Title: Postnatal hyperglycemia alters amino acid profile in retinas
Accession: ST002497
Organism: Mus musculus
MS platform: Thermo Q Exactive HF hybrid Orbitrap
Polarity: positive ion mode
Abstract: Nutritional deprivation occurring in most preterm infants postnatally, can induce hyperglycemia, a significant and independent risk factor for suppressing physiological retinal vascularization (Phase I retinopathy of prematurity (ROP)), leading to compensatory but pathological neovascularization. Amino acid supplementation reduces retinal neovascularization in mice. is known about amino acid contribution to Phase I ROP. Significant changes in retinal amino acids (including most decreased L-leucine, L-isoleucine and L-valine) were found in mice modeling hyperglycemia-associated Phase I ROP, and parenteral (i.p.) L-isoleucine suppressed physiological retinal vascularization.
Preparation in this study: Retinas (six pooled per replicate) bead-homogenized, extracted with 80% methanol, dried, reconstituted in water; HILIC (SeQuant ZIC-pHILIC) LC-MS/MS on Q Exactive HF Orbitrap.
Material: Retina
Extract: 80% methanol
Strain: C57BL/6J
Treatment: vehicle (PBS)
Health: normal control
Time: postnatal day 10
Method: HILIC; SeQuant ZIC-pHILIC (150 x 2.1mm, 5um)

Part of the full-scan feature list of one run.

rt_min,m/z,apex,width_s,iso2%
6.76,160.0246,2.7e5,31,-
6.76,149.0597,2.2e5,19,-
6.76,403.0967,1.4e5,9,-
6.76,307.1508,1.2e5,27,-
6.76,194.0843,1.2e5,31,-
6.76,217.1397,1.2e5,12,-
6.76,231.1700,1.1e5,16,-
6.76,149.0231,9.6e4,27,-
6.76,236.0584,7.4e4,28,-
6.76,121.0780,3.5e4,14,-
6.76,93.0705,3.5e4,12,-
6.76,228.2068,3.2e4,16,-
6.76,301.1391,3.0e4,6,-
6.79,118.0654,4.3e5,16,-
6.79,303.1216,2.2e5,16,-
6.79,91.0548,9.2e4,10,-
6.79,124.0855,9.0e4,20,-
6.79,178.1175,8.9e4,13,-
6.79,222.7927,8.4e4,15,-
6.79,214.0642,8.1e4,20,-
6.79,133.0691,6.5e4,8,-
6.79,114.0729,6.5e4,9,-
6.79,352.1231,4.4e4,17,-
6.79,272.1601,4.1e4,12,-
6.81,311.1482,3.7e5,16,-
6.81,246.1332,3.5e5,20,-
6.81,131.0492,2.9e5,18,-
6.81,144.0808,2.6e5,19,-
6.81,128.1014,2.3e5,15,-
6.81,190.0859,1.7e5,18,-
6.81,130.9667,9.2e4,17,-
6.81,140.0792,8.5e4,19,-
6.81,186.9356,5.7e4,23,-
6.81,226.1916,4.8e4,10,-
6.81,88.3556,4.5e4,8,-
6.81,78.2670,4.1e4,12,-
6.81,115.4039,3.9e4,31,-
6.84,311.0396,3.1e5,25,-
6.84,158.9908,2.4e5,23,-
6.84,111.0814,2.4e5,18,-
6.84,167.0832,1.9e5,18,-
6.84,176.1552,1.8e5,16,-
6.84,120.0567,1.6e5,22,-
6.84,302.2186,1.6e5,15,-
6.84,302.0281,1.5e5,14,-
6.84,176.9996,1.2e5,12,-
6.84,241.9919,9.2e4,24,-
6.84,175.1162,8.2e4,12,-
6.84,313.1491,7.3e4,15,-
6.84,628.3157,6.8e4,17,-
6.84,166.0088,6.5e4,12,-
6.84,174.1066,4.4e4,10,-
6.84,69.8124,3.8e4,29,-
6.86,176.0719,1.4e5,19,-
6.86,166.2023,8.3e4,6,-
6.86,115.4046,5.5e4,17,-
6.86,213.0941,5.0e4,31,-
6.86,129.1388,3.4e4,12,-
6.89,227.1387,1.4e5,20,-
6.89,136.6028,1.3e5,20,-
6.89,136.6050,1.3e5,13,-
6.89,169.0842,1.0e5,15,-
6.89,120.0658,9.4e4,22,-
6.89,226.1918,5.9e4,12,-
6.89,100.5298,4.4e4,14,-
6.91,159.0636,2.3e5,32,-
6.91,160.0616,1.6e5,22,-
6.91,137.4897,1.2e5,10,-
6.91,137.4874,1.2e5,20,-
6.91,166.0501,1.1e5,22,-
6.91,279.2502,6.1e4,17,-
6.91,133.8408,5.6e4,21,-
6.91,466.0985,5.5e4,16,-
6.91,186.9376,4.6e4,18,-
6.93,94.0405,2.3e5,23,-
6.93,304.1314,1.3e5,7,-
6.93,136.0376,1.2e5,17,-
6.93,157.0784,7.2e4,13,-
6.93,461.6180,7.1e4,30,-
6.93,353.4280,7.0e4,23,-
6.93,292.0572,3.7e4,10,-
6.93,548.1841,3.4e4,13,-
6.95,370.1152,1.9e5,24,-
6.95,141.0658,1.4e5,8,-
6.95,294.9755,1.2e5,23,-
6.95,461.6238,6.7e4,26,-
6.95,88.3564,4.9e4,25,-
6.95,224.0381,4.6e4,7,-
6.97,137.4905,1.2e5,23,-
6.97,353.4311,5.0e4,14,-
6.97,303.2162,3.4e4,15,-
7.00,567.1433,2.1e5,17,-
7.00,136.6059,1.3e5,21,-
7.00,297.0716,7.9e4,17,-
7.00,142.0862,5.3e4,16,-
7.00,194.1174,4.6e4,14,-
7.02,239.9937,2.0e5,27,-
7.02,136.9350,1.2e5,18,-
7.02,138.0296,7.4e4,24,-
7.04,259.1472,9.7e4,11,-
7.04,176.0047,7.2e4,27,-
7.04,182.0127,6.3e4,10,-
7.04,401.2499,5.1e4,10,-
7.04,120.0195,4.0e4,10,-
7.06,317.0478,3.2e5,15,-
7.06,182.1034,2.9e5,22,-
7.06,158.9922,1.7e5,34,-
7.06,164.0374,1.1e5,21,-
7.06,453.0863,8.6e4,13,-
7.06,130.9668,8.0e4,18,-
7.06,146.1651,6.2e4,12,-
7.06,191.1638,5.7e4,11,-
7.06,320.2062,5.6e4,10,-
7.06,105.0431,5.1e4,7,-
7.06,222.0359,3.7e4,10,-
7.06,284.0987,3.2e4,9,-
7.06,84.0569,3.1e4,14,-
7.08,208.0983,7.3e4,13,-
7.08,628.3233,5.4e4,12,-
7.08,112.0292,5.3e4,11,-
7.08,207.1048,4.6e4,5,-
7.08,876.1186,4.2e4,12,-
7.08,256.1651,3.7e4,11,-
7.10,386.1178,1.3e5,16,-
7.10,139.0176,8.0e4,24,-
7.10,339.0298,7.0e4,7,-
7.10,297.0726,5.8e4,7,-
7.10,455.1882,5.2e4,13,-
7.10,876.3187,3.7e4,11,-
7.10,113.0479,3.3e4,12,-
7.12,146.0268,6.1e4,16,-
7.12,123.0405,4.6e4,20,-
7.12,320.2428,4.5e4,26,-
7.12,244.1111,4.0e4,10,-
7.12,329.0047,3.3e4,23,-
7.12,236.1126,3.2e4,16,-
7.14,186.1122,7.4e4,12,-
7.14,242.1131,6.0e4,20,-
7.14,132.0655,5.3e4,5,-
7.16,269.1240,3.4e5,15,-
7.16,136.0622,1.9e5,6,-
7.16,232.1541,1.0e5,5,-
7.16,98.0718,9.5e4,4,-
7.16,110.0717,6.7e4,21,-
7.16,112.0722,6.0e4,15,-
7.16,166.0973,4.8e4,13,-
7.16,174.0760,3.9e4,13,-
7.18,262.1104,1.9e5,18,-
7.18,197.0779,1.4e5,11,-
7.18,202.9913,1.1e5,11,-
7.18,200.1278,4.6e4,18,-
7.18,164.0667,4.4e4,14,-
7.18,113.0712,3.4e4,13,-
7.18,145.0133,3.3e4,13,-
7.18,244.1904,3.1e4,17,-
7.20,139.0975,2.9e5,16,-
7.20,128.9537,1.9e5,10,-
7.20,146.0447,7.9e4,7,-
7.20,250.0795,7.8e4,20,-
7.20,228.0839,6.3e4,11,-
7.20,235.0800,3.8e4,17,-
7.20,147.9835,3.7e4,13,-
7.20,105.0744,3.2e4,20,-
7.22,145.9853,7.6e4,28,-
7.22,158.0811,5.6e4,15,-
7.22,270.1273,4.0e4,11,-
7.22,162.9842,3.9e4,14,-
7.22,301.1705,3.3e4,10,-
7.22,159.0652,3.1e4,8,-
7.24,188.1279,1.1e5,16,-
7.24,216.0580,5.9e4,8,-
7.24,193.0945,5.8e4,13,-
7.24,269.1370,4.9e4,11,-
7.26,233.9145,1.7e5,20,-
7.26,176.0656,1.4e5,10,-
7.26,127.0729,1.3e5,36,-
7.26,235.9126,1.1e5,20,-
7.26,126.0664,7.4e4,21,-
7.26,221.0918,4.7e4,17,-
7.29,218.1384,1.9e5,5,-
7.29,258.1081,1.4e5,17,-
7.29,98.0719,8.6e4,5,-
7.29,188.1643,8.3e4,23,-
7.29,105.0427,7.3e4,16,-
7.29,101.0715,4.4e4,10,-
7.29,228.2319,4.3e4,23,-
7.29,140.1248,3.4e4,11,-
7.29,356.2903,3.0e4,10,-
7.31,217.0680,2.1e5,9,-
7.31,255.0948,6.5e4,14,-
7.31,118.0501,6.2e4,19,-
7.31,319.0543,4.9e4,9,-
7.31,261.0430,3.9e4,9,-
7.31,264.1690,3.6e4,13,-
7.31,192.9442,3.1e4,5,-
7.33,210.0789,5.1e4,12,-
7.33,313.0514,4.5e4,8,-
7.35,241.0791,2.2e5,11,-
7.35,209.0917,1.5e5,15,-
7.35,107.9672,1.4e5,11,-
